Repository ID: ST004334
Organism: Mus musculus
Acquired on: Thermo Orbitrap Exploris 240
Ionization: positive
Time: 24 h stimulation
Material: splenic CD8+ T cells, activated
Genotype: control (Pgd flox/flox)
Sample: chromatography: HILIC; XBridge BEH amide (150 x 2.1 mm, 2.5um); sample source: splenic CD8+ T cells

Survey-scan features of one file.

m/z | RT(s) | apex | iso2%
168.123 | 493 | 4.4e4 | -
142.122 | 493 | 4.1e4 | -
164.056 | 493 | 4.0e4 | -
436.342 | 493 | 4.0e4 | -
344.228 | 494 | 5.4e5 | -
245.095 | 494 | 5.3e5 | 3
309.127 | 494 | 3.1e5 | 5
370.041 | 494 | 1.5e5 | 49
203.102 | 494 | 6.6e4 | -
367.180 | 494 | 6.5e4 | -
314.181 | 494 | 6.4e4 | -
449.337 | 494 | 6.3e4 | -
227.658 | 494 | 5.6e4 | -
248.160 | 494 | 5.1e4 | -
267.077 | 494 | 4.7e4 | -
290.153 | 494 | 4.3e4 | -
451.047 | 494 | 4.2e4 | -
324.159 | 494 | 4.1e4 | -
120.081 | 495 | 6.6e5 | -
388.254 | 495 | 1.8e5 | -
202.107 | 495 | 9.8e4 | -
594.209 | 495 | 9.4e4 | -
319.223 | 495 | 6.6e4 | -
244.154 | 495 | 6.1e4 | -
303.149 | 496 | 5.7e5 | 4
461.211 | 496 | 2.6e5 | -
258.074 | 496 | 2.5e5 | 6
162.969 | 496 | 4.9e4 | -
376.188 | 496 | 4.3e4 | -
298.186 | 497 | 5.5e4 | -
616.191 | 497 | 4.3e4 | -
264.082 | 499 | 8.0e4 | -
424.191 | 499 | 4.9e4 | -
166.081 | 502 | 4.2e4 | -
249.061 | 505 | 8.5e4 | -
326.032 | 505 | 5.1e4 | -
227.079 | 505 | 4.8e4 | -
140.002 | 506 | 3.5e5 | -
284.207 | 507 | 6.1e5 | -
287.021 | 507 | 6.1e5 | 42
282.027 | 507 | 2.6e5 | 33
131.049 | 507 | 1.6e5 | -
210.050 | 508 | 2.1e5 | -
392.079 | 508 | 8.9e4 | 44
149.059 | 508 | 7.9e4 | -
166.082 | 510 | 6.7e4 | -
206.991 | 511 | 7.2e4 | -
208.990 | 511 | 4.5e4 | -
250.042 | 511 | 4.3e4 | -
232.147 | 511 | 4.1e4 | -
132.102 | 512 | 4.6e5 | -
199.001 | 512 | 4.5e5 | -
204.995 | 515 | 1.6e5 | -
168.062 | 515 | 3.8e4 | -
179.035 | 516 | 6.4e5 | -
124.024 | 517 | 1.4e5 | -
157.017 | 517 | 3.8e4 | -
181.028 | 521 | 1.2e5 | -
687.215 | 523 | 7.2e5 | 6
358.095 | 523 | 1.2e5 | -
360.093 | 524 | 5.2e4 | -
275.019 | 524 | 4.4e4 | -
162.009 | 525 | 1.0e5 | -
132.098 | 525 | 7.4e4 | -
267.968 | 525 | 5.8e4 | -
269.966 | 525 | 5.4e4 | -
216.058 | 526 | 6.2e4 | -
363.126 | 526 | 3.9e4 | -
144.982 | 527 | 5.4e5 | -
176.066 | 527 | 2.7e5 | -
329.142 | 527 | 7.8e4 | -
178.122 | 527 | 4.3e4 | -
123.964 | 527 | 3.8e4 | -
285.178 | 528 | 8.1e4 | -
220.069 | 528 | 5.4e4 | -
302.146 | 528 | 5.3e4 | -
142.035 | 531 | 7.3e4 | -
348.176 | 531 | 4.7e4 | -
235.050 | 532 | 1.2e5 | -
455.205 | 532 | 5.3e4 | -
227.658 | 532 | 5.3e4 | -
237.048 | 532 | 4.9e4 | -
282.119 | 532 | 4.2e4 | -
152.032 | 533 | 5.5e5 | -
227.660 | 533 | 5.0e4 | -
561.141 | 534 | 6.7e4 | -
475.135 | 534 | 4.4e4 | 54
344.040 | 534 | 4.1e4 | -
202.078 | 535 | 5.6e5 | -
261.144 | 535 | 2.3e5 | -
391.284 | 535 | 1.8e5 | -
322.058 | 535 | 6.2e4 | -
133.099 | 535 | 4.9e4 | -
177.112 | 535 | 4.7e4 | -
207.159 | 535 | 3.9e4 | -
256.175 | 536 | 5.1e5 | -
797.245 | 536 | 5.0e5 | 9
130.050 | 536 | 3.4e5 | -
813.219 | 536 | 1.9e5 | 14
432.099 | 536 | 1.5e5 | -
259.092 | 536 | 1.3e5 | -
410.117 | 536 | 1.3e5 | -
669.205 | 536 | 1.3e5 | -
146.081 | 536 | 1.2e5 | -
212.149 | 536 | 5.8e4 | -
297.048 | 536 | 5.7e4 | -
188.103 | 536 | 4.4e4 | -
303.056 | 537 | 6.5e5 | -
174.014 | 537 | 4.6e5 | -
301.205 | 537 | 1.2e5 | -
168.006 | 537 | 1.0e5 | -
189.987 | 537 | 7.4e4 | -
319.030 | 537 | 5.4e4 | -
180.077 | 537 | 4.1e4 | -
260.075 | 537 | 3.8e4 | -
583.123 | 538 | 8.3e4 | -
257.074 | 538 | 7.5e4 | -
238.093 | 538 | 5.8e4 | -
245.124 | 539 | 7.2e4 | -
257.179 | 539 | 4.9e4 | -
605.106 | 539 | 3.8e4 | -
454.081 | 540 | 1.6e5 | -
122.081 | 540 | 6.1e4 | -
476.063 | 541 | 6.2e4 | -
325.038 | 542 | 2.4e5 | -
627.087 | 542 | 6.2e4 | -
267.059 | 543 | 1.2e5 | -
341.012 | 543 | 5.3e4 | -
158.154 | 548 | 2.7e5 | -
283.126 | 548 | 1.3e5 | -
262.038 | 548 | 4.4e4 | -
345.231 | 550 | 7.7e4 | -
185.165 | 553 | 2.9e5 | -
167.154 | 553 | 1.8e5 | -
328.233 | 553 | 1.7e5 | -
182.165 | 553 | 1.2e5 | -
183.149 | 553 | 1.2e5 | -
196.154 | 553 | 4.9e4 | -
185.184 | 553 | 3.8e4 | -
210.196 | 554 | 1.1e5 | -
285.210 | 554 | 6.9e4 | -
234.170 | 554 | 5.1e4 | -
135.101 | 557 | 2.4e5 | -
152.128 | 557 | 1.9e5 | -
164.007 | 557 | 4.3e4 | -
239.001 | 558 | 5.1e4 | -
324.158 | 558 | 4.6e4 | -
227.657 | 559 | 3.9e4 | -
422.195 | 560 | 8.4e4 | -
395.195 | 560 | 5.8e4 | -
305.108 | 560 | 5.7e4 | -
324.110 | 561 | 5.5e5 | 41
248.043 | 561 | 5.2e5 | 38
154.084 | 561 | 2.5e5 | -
285.178 | 561 | 1.4e5 | -
280.121 | 561 | 1.0e5 | -
346.092 | 561 | 8.3e4 | -
175.057 | 561 | 7.9e4 | -
455.205 | 561 | 6.9e4 | 44
195.966 | 561 | 6.4e4 | -
134.106 | 561 | 6.0e4 | -
351.158 | 561 | 5.3e4 | -
382.163 | 561 | 5.2e4 | -
348.090 | 561 | 3.9e4 | -
170.058 | 562 | 5.3e4 | -
319.116 | 563 | 1.0e5 | 34
285.122 | 563 | 6.1e4 | -
449.337 | 563 | 5.8e4 | -
192.102 | 563 | 5.8e4 | -
392.287 | 563 | 5.3e4 | -
227.659 | 563 | 5.2e4 | -
294.227 | 563 | 4.6e4 | -
158.118 | 565 | 6.2e5 | -
176.066 | 565 | 3.2e5 | -
244.079 | 565 | 8.2e4 | -
329.142 | 565 | 4.7e4 | -
301.153 | 565 | 4.6e4 | -
175.985 | 566 | 7.9e4 | -
276.101 | 566 | 4.3e4 | -
273.122 | 566 | 3.9e4 | -
202.078 | 567 | 5.3e5 | -
181.033 | 567 | 4.6e5 | -
360.751 | 567 | 5.2e4 | -
327.090 | 568 | 6.8e4 | -
269.966 | 568 | 6.7e4 | -
299.137 | 568 | 5.9e4 | -
160.097 | 568 | 5.3e4 | -
158.154 | 572 | 4.9e5 | -
300.169 | 572 | 2.2e5 | 34
216.171 | 572 | 1.7e5 | -
134.117 | 573 | 6.1e5 | -
139.123 | 573 | 5.6e5 | -
157.083 | 573 | 2.7e5 | -
274.106 | 573 | 1.2e5 | -
267.968 | 573 | 6.9e4 | -
132.105 | 573 | 6.5e4 | -
272.138 | 573 | 6.1e4 | -
128.953 | 574 | 4.5e4 | -
133.032 | 575 | 4.2e5 | -
172.040 | 577 | 8.8e4 | -
